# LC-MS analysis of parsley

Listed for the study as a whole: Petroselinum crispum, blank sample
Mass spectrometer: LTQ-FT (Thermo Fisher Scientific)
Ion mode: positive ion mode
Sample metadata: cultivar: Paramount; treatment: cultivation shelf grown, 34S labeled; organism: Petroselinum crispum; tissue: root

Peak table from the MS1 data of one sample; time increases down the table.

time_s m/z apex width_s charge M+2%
2372 748.643 1.3e4 31 - -
2374 231.171 1.4e4 9 - -
2376 465.233 6.6e4 18 1 -
2376 427.087 3.3e4 27 - -
2376 739.364 2.6e4 11 - -
2376 562.952 2.3e4 51 - -
2376 959.325 2.3e4 17 - -
2376 432.113 1.8e4 31 - -
2378 571.223 1.6e5 31 1 7
2378 522.218 7.4e4 18 - -
2378 482.259 6.3e4 19 - -
2378 1034.427 3.7e4 13 - -
2378 588.249 3.3e4 28 1 -
2378 363.164 3.0e4 13 - -
2378 609.127 2.0e4 22 - -
2378 656.206 1.9e4 22 - -
2378 700.288 1.8e4 13 - -
2378 552.245 1.7e4 25 - -
2378 1124.100 1.5e4 31 - -
2378 335.122 1.4e4 13 - -
2378 677.023 1.4e4 138 - -
2378 631.134 1.3e4 15 - -
2378 631.267 1.3e4 18 - -
2381 583.165 1.4e5 22 1 -
2381 600.192 8.9e4 25 1 -
2381 341.138 8.4e4 46 1 -
2381 554.259 7.6e4 28 1 -
2381 502.165 6.8e4 22 - -
2381 445.134 6.2e4 25 1 -
2381 531.181 5.9e4 22 - -
2381 557.149 5.7e4 18 - -
2381 473.182 5.2e4 17 - -
2381 547.154 3.9e4 22 1 -
2381 459.698 3.7e4 13 - -
2381 359.149 3.4e4 28 - -
2381 163.075 2.9e4 25 - -
2381 868.325 2.9e4 25 - -
2381 528.173 2.4e4 13 - -
2381 265.071 2.2e4 28 - -
2381 457.098 2.0e4 25 - -
